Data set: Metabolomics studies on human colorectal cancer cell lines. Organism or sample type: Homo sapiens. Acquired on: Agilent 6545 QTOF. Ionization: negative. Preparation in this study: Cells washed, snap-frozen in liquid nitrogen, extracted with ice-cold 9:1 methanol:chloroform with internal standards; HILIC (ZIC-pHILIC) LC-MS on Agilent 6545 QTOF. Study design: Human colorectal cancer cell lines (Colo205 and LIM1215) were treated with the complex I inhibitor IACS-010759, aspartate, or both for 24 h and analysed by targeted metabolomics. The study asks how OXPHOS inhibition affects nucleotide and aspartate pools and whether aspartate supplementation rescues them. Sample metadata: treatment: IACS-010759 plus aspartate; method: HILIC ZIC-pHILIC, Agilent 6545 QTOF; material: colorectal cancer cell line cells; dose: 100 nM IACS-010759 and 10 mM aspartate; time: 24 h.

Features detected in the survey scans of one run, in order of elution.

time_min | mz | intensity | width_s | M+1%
17.65 | 196.904 | 2.0e3 | 11 | -
17.66 | 560.897 | 8.8e3 | 16 | -
17.68 | 156.946 | 4.8e3 | 33 | -
17.68 | 148.033 | 2.6e3 | 19 | -
17.69 | 154.036 | 2.7e3 | 38 | -
17.69 | 215.053 | 2.1e3 | 14 | -
17.70 | 129.019 | 1.0e4 | 19 | -
17.70 | 336.896 | 2.3e3 | 13 | -
17.72 | 129.034 | 4.5e3 | 22 | -
17.72 | 234.925 | 3.7e3 | 7 | -
17.72 | 99.009 | 2.3e3 | 16 | -
17.74 | 233.942 | 2.7e3 | 17 | -
17.74 | 234.940 | 2.1e3 | 14 | -
17.75 | 112.040 | 3.2e3 | 30 | -
17.75 | 103.040 | 3.1e3 | 18 | -
17.76 | 560.897 | 7.3e3 | 6 | -
17.76 | 120.053 | 4.1e3 | 14 | -
17.77 | 60.994 | 6.2e3 | 59 | -
17.77 | 281.002 | 3.1e3 | 68 | -
17.77 | 352.097 | 3.1e3 | 7 | -
17.77 | 73.030 | 2.5e3 | 17 | -
17.79 | 61.004 | 3.4e3 | 51 | -
17.80 | 189.032 | 2.0e3 | 12 | -
17.84 | 234.923 | 3.5e3 | 39 | -
17.86 | 229.082 | 2.1e3 | 14 | -
17.87 | 400.867 | 6.1e3 | 39 | -
17.88 | 228.931 | 9.9e3 | 41 | -
17.88 | 173.974 | 5.7e3 | 62 | -
17.88 | 506.830 | 2.6e3 | 32 | -
17.88 | 231.003 | 2.6e3 | 6 | -
17.89 | 275.124 | 6.6e3 | 17 | -
17.89 | 228.949 | 4.4e3 | 39 | -
17.91 | 294.923 | 5.1e3 | 32 | -
17.91 | 334.916 | 3.5e3 | 39 | -
17.91 | 188.035 | 3.2e3 | 30 | -
17.91 | 275.143 | 2.9e3 | 18 | -
17.92 | 444.994 | 2.3e3 | 14 | -
17.93 | 162.960 | 2.7e3 | 99 | -
17.97 | 334.894 | 7.1e3 | 32 | -
17.97 | 188.955 | 6.0e3 | 96 | -
17.97 | 74.036 | 5.9e3 | 22 | -
17.97 | 105.051 | 3.7e3 | 18 | -
17.97 | 334.124 | 3.3e3 | 20 | -
17.98 | 189.030 | 3.4e3 | 20 | -
18.00 | 278.000 | 3.3e3 | 22 | -
18.01 | 294.903 | 9.8e3 | 40 | 9
18.01 | 443.908 | 2.7e3 | 18 | -
18.02 | 400.890 | 3.1e3 | 11 | -
18.02 | 126.031 | 2.2e3 | 23 | -
18.02 | 337.965 | 2.1e3 | 14 | -
18.03 | 188.017 | 3.1e3 | 20 | -
18.04 | 231.059 | 6.7e3 | 18 | -
18.04 | 440.861 | 4.4e3 | 31 | -
18.04 | 259.013 | 3.4e3 | 10 | -
18.04 | 231.078 | 3.1e3 | 16 | -
18.04 | 546.822 | 2.4e3 | 30 | -
18.06 | 189.012 | 5.0e3 | 20 | -
18.06 | 231.004 | 2.4e3 | 32 | -
18.06 | 603.985 | 2.1e3 | 5 | -
18.07 | 430.155 | 2.0e3 | 14 | -
18.10 | 247.448 | 2.1e3 | 5 | -
18.13 | 229.011 | 2.4e3 | 23 | -
18.13 | 220.936 | 2.1e3 | 60 | -
18.15 | 325.133 | 3.5e3 | 23 | -
18.16 | 322.043 | 3.8e3 | 16 | -
18.16 | 400.890 | 2.3e3 | 11 | -
18.19 | 325.113 | 6.9e3 | 22 | -
18.19 | 1005.007 | 2.6e3 | 678 | -
18.20 | 388.108 | 2.3e3 | 22 | -
18.20 | 322.064 | 2.2e3 | 19 | -
18.24 | 234.923 | 3.4e3 | 49 | -
18.24 | 156.959 | 2.3e3 | 5 | -
18.24 | 158.944 | 2.1e3 | 22 | -
18.27 | 120.053 | 3.7e3 | 18 | -
18.27 | 352.861 | 2.6e3 | 30 | -
18.30 | 247.452 | 2.0e3 | 7 | -
18.32 | 101.037 | 3.3e3 | 18 | -
18.33 | 436.842 | 2.2e3 | 32 | -
18.36 | 101.025 | 7.1e3 | 20 | -
18.36 | 145.014 | 5.4e3 | 17 | -
18.36 | 145.029 | 2.9e3 | 15 | -
18.36 | 103.016 | 2.4e3 | 22 | -
18.37 | 417.097 | 2.6e3 | 5 | 36
18.37 | 281.003 | 2.5e3 | 40 | -
18.37 | 197.975 | 2.1e3 | 44 | -
18.38 | 103.004 | 4.2e3 | 21 | -
18.38 | 286.889 | 2.4e3 | 24 | -
18.41 | 118.951 | 2.3e3 | 20 | -
18.45 | 426.020 | 2.2e3 | 21 | -
18.46 | 549.950 | 4.2e3 | 21 | 26
18.46 | 417.093 | 2.7e3 | 3 | -
18.48 | 168.991 | 3.7e3 | 19 | -
18.49 | 562.898 | 3.3e3 | 8 | -
18.49 | 82.976 | 2.0e3 | 93 | -
18.50 | 333.079 | 6.7e3 | 9 | -
18.51 | 527.968 | 9.4e3 | 19 | 18
18.51 | 571.931 | 2.7e3 | 18 | -
18.53 | 169.007 | 2.0e3 | 16 | -
18.55 | 444.996 | 2.3e3 | 15 | -
18.55 | 603.985 | 2.1e3 | 23 | -
